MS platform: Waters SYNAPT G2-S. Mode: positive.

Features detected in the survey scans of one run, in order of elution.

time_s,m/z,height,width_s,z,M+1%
487,156.044,3.8e2,41,-,-
487,351.214,3.6e2,36,-,-
487,235.168,3.2e2,52,-,-
487,289.176,2.9e2,33,-,-
487,157.084,2.7e2,43,-,-
491,385.178,1.1e3,24,1,26
491,152.023,1.9e2,36,-,-
494,375.210,1.5e3,15,-,-
494,117.960,1.1e3,112,-,-
494,367.246,9.8e2,15,-,-
494,100.511,7.2e2,84,-,-
494,261.131,3.6e2,64,-,-
499,147.118,7.2e2,33,-,-
499,401.152,3.1e2,28,-,-
499,128.958,1.7e2,48,-,-
499,109.970,1.5e2,31,-,-
502,141.984,2.3e3,129,-,-
502,271.188,1.1e3,21,-,-
502,436.345,6.8e2,28,-,-
502,132.056,4.1e2,84,-,-
502,235.206,4.0e2,68,-,-
502,140.998,2.8e2,28,-,-
502,172.154,1.3e2,24,-,-
507,402.357,1.0e3,24,-,-
507,393.225,7.1e2,24,-,-
507,329.208,6.3e2,31,-,-
507,137.965,3.5e2,69,-,-
507,421.118,2.5e2,44,-,-
510,165.991,6.4e2,99,-,-
510,133.975,4.4e2,48,-,-
510,350.232,2.5e2,48,-,-
515,263.197,8.9e2,15,-,-
515,414.274,3.4e2,51,-,-
515,177.128,3.0e2,36,-,-
515,377.122,1.8e2,28,-,-
515,152.118,1.5e2,33,-,-
519,282.280,1.3e3,16,-,-
519,226.159,3.9e2,16,-,-
519,101.965,3.8e2,92,-,-
519,167.987,3.0e2,56,-,-
519,145.955,2.8e2,89,-,-
519,242.847,2.2e2,36,-,-
522,100.957,3.1e3,129,-,-
522,395.240,2.3e3,20,-,-
522,124.965,1.8e3,112,-,-
522,335.220,1.4e3,20,-,-
522,163.076,7.8e2,23,-,-
522,105.034,7.6e2,28,-,-
522,118.066,6.6e2,93,-,-
522,379.246,4.9e2,20,-,-
522,118.975,2.6e2,89,-,-
522,104.071,1.8e2,43,-,-
527,313.235,2.1e3,16,-,-
527,149.023,2.0e3,20,-,-
527,269.209,8.1e2,23,-,-
527,126.960,7.2e2,100,-,-
527,441.224,4.1e2,33,-,-
527,215.890,3.7e2,43,-,-
527,136.088,2.9e2,32,-,-
527,605.383,2.3e2,36,-,-
527,231.124,2.0e2,23,-,-
530,279.192,5.4e2,23,-,-
530,245.879,3.4e2,36,-,-
530,229.069,2.4e2,52,-,-
530,195.089,2.0e2,48,-,-
535,133.064,1.6e3,104,-,-
535,277.213,8.6e2,25,-,-
535,429.236,3.7e2,44,-,-
538,349.235,5.6e2,28,-,-
538,401.144,2.9e2,33,-,-
538,311.198,1.9e2,32,-,-
543,321.240,1.0e3,33,-,-
543,441.261,5.0e2,12,-,-
543,140.992,3.1e2,20,-,-
547,463.302,3.7e3,12,-,-
547,327.250,3.7e3,17,-,-
547,283.224,3.3e3,17,-,-
547,313.214,2.2e3,28,-,-
547,291.229,1.3e3,20,-,-
550,419.276,3.9e3,12,-,-
550,282.278,3.8e3,15,-,-
550,366.241,3.0e3,12,-,-
550,550.430,1.9e3,32,-,-
550,363.250,1.6e3,15,-,-
550,619.437,1.5e3,12,-,-
550,405.154,9.3e2,20,-,-
550,243.885,5.2e2,101,-,-
550,435.250,4.3e2,20,-,-
550,265.254,4.3e2,25,-,-
550,174.083,2.9e2,20,-,-
555,311.126,2.9e3,20,-,-
555,309.204,2.2e3,13,-,-
555,368.425,1.6e3,13,-,-
555,327.100,1.4e3,13,-,-
558,236.168,7.4e2,121,-,-
558,399.212,6.3e2,17,-,-
558,263.239,5.1e2,32,-,-
558,359.105,4.9e2,40,-,-
558,174.091,4.0e2,141,-,-
558,303.106,3.4e2,20,-,-
558,284.814,3.3e2,96,-,-
563,535.321,2.5e3,13,-,-
563,533.344,2.0e3,32,-,-
563,374.303,1.8e3,17,-,-
563,443.334,1.7e3,24,1,32
563,343.131,1.3e3,28,-,-
563,487.361,1.0e3,33,-,-
563,622.471,7.7e2,17,-,-
563,305.244,7.4e2,25,-,-
563,531.386,6.7e2,20,-,-
563,156.042,5.9e2,152,-,-
563,533.220,5.5e2,80,-,-
563,453.284,5.3e2,25,-,-
563,665.297,3.7e2,101,-,-
563,415.189,3.4e2,17,-,-
563,258.821,2.9e2,57,-,-
563,191.129,2.5e2,28,-,-
563,167.057,2.2e2,24,-,-
567,491.297,2.1e3,20,-,-
567,184.889,2.0e3,65,-,-
567,427.134,9.2e2,37,-,-
567,360.246,9.0e2,45,-,-
567,251.102,8.4e2,57,-,-
567,132.078,8.3e2,100,-,-
567,333.277,7.8e2,12,-,-
567,136.049,5.9e2,52,-,-
567,152.023,5.8e2,89,-,-
567,239.089,5.1e2,168,-,-
567,141.067,4.4e2,65,-,-
567,180.904,4.0e2,43,-,-
567,187.144,3.9e2,180,-,-
567,577.246,3.8e2,109,-,-
567,164.931,3.7e2,57,-,-
567,427.211,3.4e2,20,-,-
567,157.085,3.3e2,32,-,-
567,401.142,3.1e2,45,-,-
572,445.168,1.5e3,12,-,-
572,403.246,1.5e3,15,-,-
572,351.252,1.1e3,28,-,-
572,220.112,8.0e2,33,-,-
572,664.516,7.1e2,24,-,-
572,319.259,7.0e2,20,-,-
572,289.153,5.7e2,45,-,-
572,280.098,4.7e2,32,-,-
572,160.097,4.3e2,81,-,-
572,443.182,3.6e2,25,-,-
575,327.230,3.6e3,17,-,-
575,371.256,2.9e3,25,-,-
575,427.244,2.4e3,12,-,-
575,399.308,2.1e3,25,-,-
575,373.233,1.9e3,25,-,-
575,216.837,1.5e3,56,-,-
575,360.243,1.2e3,153,-,-
575,443.107,7.0e2,48,-,-
575,457.349,6.1e2,48,-,-
575,234.895,3.9e2,79,-,-
575,559.380,3.6e2,28,-,-
575,621.271,3.3e2,57,-,-
575,333.091,3.3e2,32,-,-
575,343.174,2.9e2,32,-,-
575,381.260,2.7e2,48,-,-
575,177.103,2.6e2,45,-,-
575,431.391,2.3e2,32,-,-
579,353.208,2.8e3,12,-,-
579,114.067,1.7e3,124,-,-
579,185.115,8.1e2,160,-,-
579,241.178,7.4e2,33,-,-
579,345.239,5.6e2,33,-,-
579,267.097,4.5e2,81,-,-
579,252.876,4.1e2,93,-,-
579,549.194,4.0e2,37,-,-
579,565.237,3.8e2,20,-,-
579,229.156,3.7e2,56,-,-
579,316.761,3.6e2,25,-,-
579,281.077,3.6e2,45,-,-
579,300.788,3.3e2,48,-,-
579,365.105,3.3e2,57,-,-
579,705.130,3.1e2,112,-,-
579,357.117,2.1e2,45,-,-
583,282.279,2.3e3,16,-,-
583,200.863,1.5e3,60,-,-
583,224.030,6.5e2,137,-,-
583,377.324,6.4e2,15,-,-
583,609.359,6.1e2,16,-,-
583,247.167,4.9e2,157,-,-
583,180.113,4.0e2,78,-,-
583,185.889,3.0e2,33,-,-
583,175.099,2.7e2,68,-,-
583,259.115,2.7e2,40,-,-
583,179.129,2.7e2,61,-,-
587,171.150,1.8e3,265,1,18
587,187.126,1.4e3,121,-,-
587,182.058,1.2e3,71,-,-
587,261.110,1.1e3,109,-,-
587,201.074,1.0e3,176,-,-
587,427.301,9.7e2,16,-,-
587,383.276,7.9e2,32,-,-
587,230.248,6.5e2,112,-,-
587,148.113,6.2e2,89,-,-
587,436.854,5.0e2,43,-,-
587,336.838,3.7e2,73,-,-
587,154.098,3.5e2,32,-,-
587,221.075,3.2e2,68,-,-
587,181.097,2.5e2,40,-,-
592,250.178,1.2e3,25,-,-
592,230.140,8.8e2,64,-,-
592,137.072,6.3e2,73,-,-
592,287.149,5.5e2,33,-,-
592,394.877,4.9e2,43,-,-
592,285.133,4.8e2,28,-,-
592,195.123,4.3e2,68,-,-
592,339.249,4.0e2,25,-,-
592,245.136,3.5e2,40,-,-
592,245.116,3.1e2,156,-,-
592,244.923,2.8e2,23,-,-
592,100.076,2.8e2,124,-,-
595,257.136,1.2e3,156,-,-
595,243.120,7.6e2,112,-,-
595,232.810,5.6e2,64,-,-
595,134.071,5.2e2,132,-,-
595,368.775,4.4e2,23,-,-
595,350.254,4.4e2,120,-,-
595,376.219,3.9e2,53,-,-
595,725.300,3.4e2,36,-,-
595,204.113,2.8e2,71,-,-
595,556.773,2.3e2,20,-,-
595,517.328,2.2e2,40,-,-
600,369.297,3.9e3,20,-,-
600,413.324,1.7e3,20,-,-
600,166.084,1.6e3,124,-,-
600,199.181,1.2e3,91,1,19
600,268.851,7.0e2,56,-,-
600,332.331,6.4e2,69,-,-
600,163.123,3.9e2,87,-,-
600,352.813,3.9e2,56,-,-
600,240.004,3.9e2,81,-,-
600,362.150,3.6e2,68,-,-
600,229.105,3.6e2,260,-,-
600,178.135,2.8e2,43,-,-
600,245.139,2.7e2,56,-,-
600,164.107,2.5e2,53,-,-
600,126.067,2.3e2,28,-,-
603,229.141,3.9e3,252,-,-
603,317.121,2.8e3,260,-,-
603,377.209,2.3e3,28,-,-
603,279.093,2.2e3,265,1,21
603,301.075,1.5e3,133,1,28
603,174.128,1.2e3,257,-,-
603,176.118,7.7e2,96,-,-
603,333.151,5.3e2,160,-,-
603,761.566,3.8e2,44,-,-
603,192.113,3.7e2,84,-,-
603,175.124,3.0e2,33,-,-
603,178.099,2.8e2,23,-,-
603,817.662,2.8e2,52,-,-
603,237.170,2.1e2,25,-,-
607,173.079,4.0e3,244,-,-
607,207.111,8.0e2,104,-,-
607,347.131,4.5e2,116,-,-
607,139.087,4.4e2,132,-,-
607,803.644,3.1e2,20,-,-
607,249.050,2.9e2,33,-,-
607,251.125,2.1e2,44,-,-
607,376.258,2.0e2,56,-,-
611,273.167,2.0e3,239,1,18
611,271.152,6.8e2,65,-,-
611,401.215,3.9e2,25,-,-
611,637.245,3.4e2,56,-,-
611,188.119,3.3e2,48,-,-
611,259.079,3.1e2,105,-,-
611,199.095,3.0e2,128,-,-
611,666.826,3.0e2,40,-,-
615,273.094,1.9e3,247,1,19
615,261.131,1.1e3,255,-,-
615,427.338,8.7e2,20,-,-
615,284.295,8.4e2,20,-,-
615,301.162,7.0e2,168,-,-
615,471.364,6.5e2,36,-,-
615,557.093,5.3e2,129,-,-
615,218.108,4.6e2,93,-,-
615,150.128,4.1e2,51,-,-
615,157.085,3.1e2,64,-,-
615,498.900,3.0e2,92,-,-
615,207.126,2.6e2,31,-,-
615,169.134,2.2e2,52,-,-
620,215.090,6.2e2,88,-,-
620,229.068,4.6e2,136,-,-
620,153.113,4.0e2,104,-,-
620,509.200,3.6e2,76,-,-
620,366.135,3.3e2,33,-,-
620,565.234,2.7e2,48,-,-
623,349.272,7.7e2,21,-,-
623,271.188,6.4e2,84,-,-
623,454.828,3.2e2,23,-,-
623,493.227,3.2e2,84,-,-
623,141.067,3.1e2,20,-,-
623,417.114,3.1e2,31,-,-
623,259.154,2.7e2,44,-,-
628,524.358,1.3e3,12,-,-
628,489.195,4.7e2,124,-,-
628,154.098,3.9e2,59,-,-
628,276.872,3.1e2,48,-,-
628,205.109,2.2e2,71,-,-
628,121.076,2.2e2,36,-,-
628,461.143,2.2e2,41,-,-
631,429.239,3.6e3,24,1,25
631,303.105,5.0e2,117,-,-
631,436.858,4.3e2,84,-,-
631,352.898,4.2e2,88,-,-
631,274.169,3.8e2,20,-,-
631,289.129,3.6e2,41,-,-
631,206.130,3.4e2,36,-,-
631,530.853,3.3e2,31,-,-
631,121.040,2.6e2,51,-,-
631,675.297,2.5e2,44,-,-
635,413.266,3.1e3,20,1,29
635,179.064,1.2e3,247,-,-
635,362.926,1.2e3,115,-,-
635,315.178,6.9e2,230,-,-
635,179.118,4.4e2,104,-,-
635,194.129,4.0e2,131,-,-
635,126.087,3.8e2,48,-,-
635,381.114,3.5e2,41,-,-
635,249.047,3.3e2,28,-,-
635,241.178,3.1e2,28,-,-
635,329.192,2.9e2,87,-,-
635,192.124,2.0e2,31,-,-
639,125.108,1.9e3,235,-,-
639,405.173,1.1e3,144,-,-
639,430.913,8.4e2,92,-,-
639,174.081,5.3e2,140,-,-
639,144.081,4.3e2,125,-,-
639,203.129,3.8e2,92,-,-
639,313.235,3.2e2,33,-,-
643,233.078,7.5e2,239,-,-
643,331.208,7.1e2,51,-,-
643,382.316,6.1e2,63,-,-
643,151.123,5.6e2,164,-,-
643,245.137,4.4e2,103,-,-
643,153.102,4.1e2,184,-,-
643,329.230,3.9e2,69,-,-
643,164.082,3.8e2,80,-,-
643,656.789,3.6e2,84,-,-
643,220.143,3.2e2,28,-,-
643,294.938,3.0e2,52,-,-
643,366.139,2.8e2,72,-,-
643,520.819,2.7e2,76,-,-
643,153.066,2.7e2,44,-,-
643,782.727,2.6e2,43,-,-
643,124.076,2.5e2,23,-,-
643,357.144,2.5e2,28,-,-
643,725.298,1.6e2,28,-,-
648,638.215,1.4e3,12,1,63
648,245.100,1.0e3,247,-,-
648,259.115,4.2e2,76,-,-
648,134.097,3.9e2,167,-,-
648,280.100,3.1e2,24,-,-
648,231.148,2.3e2,95,-,-
648,437.206,1.7e2,23,-,-
651,139.123,5.6e2,131,-,-
651,305.156,4.3e2,109,-,-
651,566.887,3.0e2,96,-,-
651,435.169,2.8e2,56,-,-
651,380.899,2.7e2,87,-,-
651,845.686,2.5e2,16,-,-
651,640.818,2.4e2,36,-,-
656,457.271,3.3e3,20,1,23
656,441.296,2.5e3,23,-,-
656,361.147,1.6e3,252,-,-
656,367.152,6.7e2,20,-,-
656,383.126,4.6e2,24,-,-
656,165.103,4.0e2,59,-,-
656,834.744,3.9e2,87,-,-
656,818.776,3.7e2,48,-,-
656,190.134,3.4e2,171,-,-
656,420.884,3.0e2,39,-,-
656,370.869,2.9e2,117,-,-
656,250.179,2.6e2,43,-,-
656,448.884,2.0e2,39,-,-
656,400.217,1.9e2,52,-,-
659,530.846,7.4e2,36,-,-
659,166.109,5.6e2,67,-,-
659,150.977,4.3e2,80,-,-
659,188.119,4.2e2,23,-,-
659,255.121,4.1e2,163,-,-
659,165.139,3.9e2,80,-,-
659,229.156,3.3e2,56,-,-
659,190.109,3.2e2,124,-,-
659,421.231,3.1e2,99,-,-
659,494.805,2.9e2,43,-,-
659,572.833,2.6e2,52,-,-
659,386.843,2.5e2,41,-,-
659,217.145,2.5e2,96,-,-
659,391.156,2.1e2,56,-,-
663,468.805,4.2e2,20,-,-
663,161.107,3.8e2,15,-,-
663,231.119,3.2e2,20,-,-
663,398.239,3.1e2,90,-,-
663,766.757,2.6e2,56,-,-
663,259.094,2.5e2,24,-,-
